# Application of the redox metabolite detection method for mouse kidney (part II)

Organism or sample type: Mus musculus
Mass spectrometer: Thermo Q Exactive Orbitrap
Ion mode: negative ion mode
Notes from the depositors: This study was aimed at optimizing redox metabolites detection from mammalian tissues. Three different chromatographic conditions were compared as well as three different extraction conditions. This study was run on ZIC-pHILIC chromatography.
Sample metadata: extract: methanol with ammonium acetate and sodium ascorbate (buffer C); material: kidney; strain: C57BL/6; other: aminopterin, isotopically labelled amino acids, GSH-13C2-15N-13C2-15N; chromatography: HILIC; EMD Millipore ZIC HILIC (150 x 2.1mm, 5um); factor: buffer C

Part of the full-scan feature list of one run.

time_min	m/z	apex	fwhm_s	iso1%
10.95	527.957	5.1e5	15	19
10.95	560.142	4.3e5	12	17
10.95	366.108	4.1e5	10	-
10.95	279.566	2.5e5	7	26
10.95	319.044	2.2e5	13	-
10.95	195.992	2.0e5	17	-
10.95	313.081	1.8e5	12	-
10.95	279.052	1.4e5	15	-
10.95	86.001	1.4e5	19	-
10.95	404.015	1.3e5	13	-
10.95	235.170	1.3e5	11	-
10.95	297.047	1.1e5	20	-
10.95	452.983	1.1e5	15	-
10.95	409.100	9.7e4	11	-
10.95	617.124	9.0e4	11	-
10.95	457.995	8.6e4	21	-
10.95	239.060	7.7e4	11	-
10.95	329.022	7.4e4	9	-
10.95	304.983	7.2e4	25	-
10.95	143.035	7.2e4	11	-
10.97	580.080	7.1e4	13	-
10.99	317.147	5.9e5	13	-
10.99	263.475	5.6e5	14	28
10.99	310.988	3.3e5	14	-
10.99	289.141	2.2e5	12	-
10.99	241.049	1.7e5	15	-
10.99	253.086	1.6e5	12	-
10.99	309.992	1.4e5	7	-
10.99	264.474	1.1e5	6	-
10.99	244.971	9.0e4	13	-
10.99	244.962	8.5e4	18	-
10.99	423.069	7.6e4	9	-
10.99	403.999	7.1e4	12	-
11.01	282.522	1.7e5	15	45
11.01	518.136	8.1e4	15	-
11.03	325.520	4.7e5	13	20
11.03	135.038	3.1e5	24	-
11.03	230.997	2.6e5	17	-
11.03	484.096	2.0e5	16	-
11.03	587.030	1.4e5	14	27
11.03	135.045	1.1e5	11	-
11.03	439.019	9.6e4	15	-
11.03	685.011	8.3e4	14	-
11.03	367.111	8.1e4	9	-
11.04	240.547	6.5e5	16	-
11.04	652.049	3.1e5	14	33
11.04	318.150	8.0e4	12	-
11.06	135.036	7.1e5	26	-
11.06	78.959	6.9e5	6	-
11.06	402.995	5.9e5	13	-
11.06	251.104	1.6e5	8	21
11.06	207.114	1.6e5	6	-
11.06	272.000	1.4e5	17	-
11.06	274.104	1.3e5	15	-
11.06	189.052	9.3e4	9	-
11.06	399.042	7.8e4	5	-
11.08	306.940	1.6e5	34	-
11.10	454.076	3.3e5	13	16
11.10	592.056	1.5e5	12	18
11.10	504.084	9.3e4	7	-
11.10	586.103	8.9e4	10	-
11.10	185.155	8.1e4	69	-
11.10	134.988	7.3e4	15	-
11.12	310.115	4.3e5	24	19
11.13	124.007	5.9e5	13	-
11.13	570.074	4.2e5	15	21
11.13	384.033	3.9e5	13	-
11.13	351.038	3.3e5	26	-
11.13	481.168	1.3e5	13	36
11.13	180.066	1.2e5	13	-
11.13	307.151	1.1e5	29	-
11.13	725.113	1.0e5	9	-
11.13	404.028	1.0e5	25	-
11.13	164.056	9.6e4	11	-
11.13	145.051	8.3e4	282	-
11.15	346.056	5.8e5	4	-
11.15	536.069	2.4e5	14	-
11.15	379.033	2.4e5	4	-
11.15	347.040	2.4e5	4	-
11.15	390.037	2.2e5	4	-
11.15	349.023	1.4e5	4	-
11.15	323.029	9.7e4	5	-
11.15	606.075	8.2e4	5	-
11.15	662.105	7.8e4	6	-
11.17	177.546	5.4e5	13	18
11.17	289.115	3.6e5	11	-
11.17	460.028	2.2e5	15	-
11.17	403.148	1.5e5	13	-
11.17	459.199	1.4e5	11	-
11.17	239.004	1.4e5	19	-
11.17	205.160	1.0e5	176	-
11.17	719.160	9.8e4	9	-
11.19	465.151	2.1e5	13	22
11.19	332.110	1.2e5	16	-
11.19	362.998	7.3e4	11	-
11.21	378.081	2.3e5	14	22
11.21	282.084	1.5e5	15	-
11.21	335.006	7.1e4	16	-
11.22	620.023	2.2e5	13	19
11.22	377.013	1.0e5	11	-
11.24	118.999	7.4e5	9	-
11.24	103.999	1.2e5	115	-
11.24	365.037	1.1e5	12	-
11.24	269.091	8.8e4	17	-
11.24	241.217	8.2e4	14	-
11.24	467.045	7.4e4	13	-
11.24	82.455	7.1e4	11	-
11.26	241.012	1.1e5	14	-
11.28	265.020	2.7e5	4	-
11.28	385.063	1.6e5	10	16
11.28	239.997	1.6e5	14	-
11.28	299.065	1.4e5	14	-
11.28	323.029	1.3e5	4	-
11.28	383.047	1.2e5	18	5
11.28	135.038	1.1e5	15	-
11.28	347.059	1.0e5	5	-
11.28	309.047	9.5e4	5	-
11.28	308.099	9.3e4	5	-
11.28	381.049	9.1e4	11	-
11.28	138.020	8.8e4	298	-
11.28	120.012	8.8e4	15	-
11.28	88.040	8.3e4	39	-
11.28	154.975	7.9e4	13	-
11.28	633.105	7.6e4	9	-
11.31	171.007	6.4e5	15	-
11.31	481.001	6.1e5	15	18
11.31	203.104	4.2e5	15	-
11.31	447.063	4.0e5	14	15
11.31	212.037	3.4e5	13	-
11.31	306.077	3.2e5	15	-
11.31	304.061	2.3e5	13	-
11.31	528.180	2.0e5	13	36
11.31	214.049	1.9e5	13	-
11.31	349.054	1.5e5	18	-
11.31	272.089	1.3e5	9	-
11.31	206.031	1.3e5	41	-
11.31	250.039	1.1e5	18	-
11.31	277.093	8.9e4	14	-
11.31	239.017	7.9e4	9	-
11.31	655.087	7.1e4	12	19
11.33	523.058	2.5e5	13	23
11.33	337.044	1.0e5	17	33
11.33	350.103	8.3e4	12	-
11.35	318.095	6.8e5	10	10
11.35	286.060	5.9e5	4	-
11.35	90.971	4.9e5	127	-
11.35	294.029	4.6e5	16	31
11.35	137.040	3.6e5	13	-
11.35	351.058	2.9e5	4	-
11.35	332.063	2.1e5	9	-
11.35	242.057	1.7e5	16	-
11.35	289.068	1.3e5	13	-
11.35	195.051	1.1e5	11	-
11.35	359.043	1.0e5	10	-
11.35	134.018	1.0e5	15	-
11.35	373.066	8.7e4	12	-
11.35	123.902	7.7e4	85	-
11.35	417.092	7.2e4	6	-
11.39	667.150	3.0e5	10	24
11.39	149.009	1.9e5	15	-
11.39	297.070	1.6e5	12	-
11.39	380.048	1.5e5	17	-
11.39	241.047	1.5e5	14	-
11.39	517.156	1.4e5	11	21
11.39	168.521	1.1e5	15	-
11.39	425.051	9.1e4	9	-
11.39	240.994	8.6e4	14	-
11.39	402.011	8.2e4	15	-
11.39	232.010	8.0e4	25	-
11.39	279.007	7.1e4	15	-
11.40	344.160	3.9e5	14	17
11.40	505.109	9.0e4	18	-
11.42	368.060	5.6e5	12	14
11.42	483.127	4.5e5	11	14
11.42	339.037	4.1e5	16	7
11.42	132.030	3.1e5	41	-
11.42	449.082	2.5e5	13	-
11.42	96.977	2.3e5	67	-
11.42	471.064	9.0e4	14	-
11.42	351.039	8.9e4	5	-
11.42	347.069	7.3e4	11	-
11.42	297.017	7.2e4	15	-
11.44	535.084	7.3e5	13	38
11.44	367.052	6.7e5	6	-
11.44	391.033	3.4e5	4	-
11.44	286.060	2.5e5	4	-
11.44	351.058	1.8e5	4	-
11.44	339.058	7.3e4	6	-
11.46	356.387	1.1e5	12	64
11.46	148.033	1.0e5	39	-
11.48	387.055	1.3e5	12	7
11.49	261.073	2.5e5	11	14
11.49	361.019	1.9e5	26	-
11.49	304.079	1.6e5	12	15
11.49	241.070	1.1e5	14	-
11.49	382.093	8.8e4	12	-
11.49	398.058	7.5e4	16	-
11.53	403.113	2.6e5	12	11
11.53	102.056	1.3e5	24	-
11.53	407.065	1.2e5	12	-
11.53	295.108	8.1e4	14	-
11.55	290.099	4.1e5	12	11
11.57	90.971	4.4e5	24	-
11.57	285.024	1.8e5	17	9
11.57	188.020	1.1e5	48	-
11.57	331.070	1.1e5	12	17
11.57	348.105	1.1e5	11	-
11.57	171.066	8.0e4	196	-
11.60	353.005	4.7e5	12	9
11.60	278.015	4.7e5	14	11
11.60	281.015	4.2e5	15	-
11.60	296.026	3.2e5	15	13
11.60	189.088	2.0e5	13	-
11.60	262.953	1.7e5	13	-
11.60	175.999	1.6e5	11	-
11.60	221.030	1.0e5	17	-
11.60	399.083	9.8e4	9	-
11.60	263.005	8.6e4	14	-
11.60	353.037	8.3e4	13	-
11.64	260.125	1.5e5	15	-
11.64	286.060	9.2e4	5	-
11.64	302.065	7.8e4	13	-
11.64	391.033	7.1e4	4	-
11.66	321.131	2.4e5	17	-
11.67	200.965	3.8e5	11	-
11.67	110.970	2.5e5	13	-
11.67	209.976	2.0e5	17	-
11.67	150.963	9.0e4	13	-
11.67	235.010	8.4e4	19	-
11.67	90.992	7.1e4	17	-
11.71	287.953	2.2e5	16	-
11.71	270.939	2.1e5	16	-
11.71	89.991	2.0e5	17	-
11.71	256.977	1.9e5	22	-
11.71	366.928	1.4e5	12	17
11.71	242.031	1.2e5	14	-
11.71	186.965	8.9e4	20	-
11.71	269.943	8.0e4	9	-
11.71	220.940	8.0e4	9	-
11.71	256.986	7.9e4	18	-
11.71	244.953	7.7e4	20	-
11.71	290.947	7.3e4	16	-
11.71	144.946	7.1e4	11	-
11.73	289.949	9.6e4	16	30
11.75	293.534	9.5e4	14	-
11.77	367.052	1.9e5	5	-
11.77	391.033	1.6e5	4	-
11.77	318.096	1.0e5	4	-
11.77	305.110	7.5e4	13	-
11.78	216.981	3.5e5	22	-
11.78	588.076	3.2e5	14	16
11.78	208.938	1.1e5	13	-
11.78	359.003	1.0e5	14	-
11.80	633.130	2.6e5	13	21
11.80	389.986	8.6e4	20	-
11.82	351.057	5.8e5	13	11
11.82	138.971	4.2e5	11	-
11.82	390.982	3.4e5	17	11
11.82	312.008	3.3e5	30	-
11.82	276.018	2.5e5	23	12
11.82	264.942	2.4e5	9	-
11.82	339.027	2.0e5	17	-
11.82	247.057	1.9e5	13	-
11.82	275.017	1.8e5	16	-
11.82	168.964	1.6e5	13	-
11.82	667.067	1.4e5	12	31
11.82	731.098	1.3e5	13	-
11.82	198.041	9.5e4	15	-
11.82	361.009	9.3e4	20	-
11.84	373.986	3.7e5	11	-
11.86	143.108	7.2e5	39	-
11.86	370.970	4.4e5	9	-
11.86	709.116	3.3e5	13	24
11.86	306.066	1.0e5	13	47
11.86	200.986	8.9e4	20	-
11.86	219.015	7.8e4	15	-
11.88	304.982	6.6e5	7	6
11.88	272.992	6.2e5	7	8
11.88	391.033	2.4e5	4	-
11.88	665.217	2.0e5	16	31
11.88	425.039	1.4e5	6	-
11.88	407.028	7.3e4	4	-
11.89	118.942	6.7e5	20	-
11.89	174.938	6.7e5	13	-
11.89	98.956	3.9e5	13	-
11.89	196.923	2.6e5	9	-
11.89	306.998	2.0e5	10	-
11.89	302.967	1.9e5	10	-
11.89	238.892	1.3e5	13	-
11.89	218.944	1.3e5	13	-
11.89	152.918	1.2e5	20	-
11.89	218.905	9.7e4	15	-
11.89	98.964	9.3e4	15	-
11.89	319.993	8.1e4	9	-
11.89	192.910	7.8e4	20	-
11.89	254.904	7.2e4	12	-
11.91	288.987	7.4e5	10	8
11.91	285.988	3.1e5	12	-
11.91	463.004	2.6e5	10	-
11.91	303.998	2.5e5	12	9
11.91	252.915	2.2e5	12	-
11.91	336.859	1.8e5	11	-
11.91	282.953	1.3e5	11	-
11.91	232.884	9.8e4	13	-
11.93	270.925	2.1e5	11	-
11.93	216.919	1.8e5	22	-
11.93	270.977	9.1e4	9	-
11.93	336.869	8.1e4	15	-
11.93	112.988	7.2e4	173	-
11.95	652.093	8.1e4	12	-
11.97	442.018	6.2e5	17	12
11.97	365.037	5.3e5	14	15
11.97	372.971	3.5e5	9	14
11.97	158.935	1.9e5	20	-
11.97	259.013	9.1e4	15	-
12.00	293.997	2.1e5	12	-
12.00	371.974	9.0e4	16	-
12.00	189.041	8.6e4	17	-
12.00	224.906	8.6e4	16	-
12.02	276.558	2.9e5	13	-
12.04	610.046	1.2e5	13	14
12.04	302.065	1.0e5	12	-
12.04	318.095	1.0e5	16	-
12.04	201.136	1.0e5	24	-
12.04	325.083	7.8e4	11	-
12.04	118.041	7.1e4	190	-
12.06	576.107	1.5e5	13	-
12.07	307.151	1.1e5	24	-
12.07	175.016	1.1e5	9	-
12.07	213.002	8.3e4	13	-
12.11	338.989	2.8e5	17	-
12.11	131.035	1.5e5	28	-
12.11	357.083	1.1e5	13	-
12.11	231.000	8.5e4	13	-
12.11	152.927	8.1e4	127	-
12.18	122.968	3.0e5	26	-
12.20	638.033	3.0e5	13	17
12.22	87.009	3.2e5	121	-
12.22	116.929	3.2e5	33	-
12.22	197.987	3.2e5	26	-
12.22	124.007	1.8e5	11	-
12.22	318.096	8.1e4	4	-
12.22	351.058	7.7e4	6	-
12.24	604.071	2.2e5	15	22
12.24	318.512	1.9e5	15	-
12.24	349.042	1.1e5	7	-
12.26	111.009	6.8e5	9	-
12.26	90.971	5.2e5	50	-
12.26	247.010	2.0e5	14	-
12.26	478.088	1.2e5	15	-
12.26	74.994	7.2e4	65	-
12.29	484.049	1.5e5	14	-
12.29	409.174	1.4e5	11	21
12.29	369.000	9.3e4	20	-
12.33	276.983	9.5e4	12	-
12.37	100.986	7.4e5	9	-
12.37	640.143	1.9e5	14	-
12.37	404.132	1.8e5	12	12
12.40	115.076	4.5e5	13	-
12.40	427.184	1.6e5	13	21
12.40	83.014	8.0e4	37	-
12.42	369.591	1.7e5	12	37
12.44	740.191	3.3e5	13	32
12.44	625.189	3.1e5	14	-
12.44	161.009	1.9e5	28	-
12.47	91.022	5.2e5	100	-
12.47	96.978	2.1e5	55	-
12.47	380.048	1.8e5	34	19
12.47	232.925	1.5e5	27	-
12.51	264.952	1.5e5	53	-
12.51	158.944	1.4e5	46	-
12.51	174.955	9.1e4	31	-
12.51	311.169	8.3e4	159	-
12.51	251.016	7.9e4	22	-
12.58	143.108	6.5e5	9	-
12.66	338.989	3.2e5	19	9
12.66	304.061	1.8e5	13	10
12.66	207.015	1.5e5	20	-
12.69	85.030	4.6e5	20	-
12.69	261.007	2.3e5	20	13
12.69	78.959	1.4e5	9	-
12.69	337.042	1.4e5	13	-
12.73	143.108	7.0e5	17	-
12.73	698.991	1.1e5	14	-
12.73	321.983	8.1e4	4	23
12.77	622.994	4.3e5	15	17
12.77	361.042	3.8e5	13	6
12.77	113.024	2.0e5	20	-
12.77	608.992	1.1e5	10	-
12.79	289.010	4.8e5	13	19
12.79	402.996	3.5e5	14	-
12.79	612.002	1.1e5	13	69
12.80	347.026	4.2e5	13	-
12.80	323.029	2.3e5	14	-
12.80	644.975	1.5e5	16	13
12.80	78.959	1.4e5	15	-
12.80	638.962	1.2e5	15	26
12.80	616.978	1.1e5	15	36
12.80	359.990	9.9e4	11	-
12.80	238.870	9.8e4	14	-
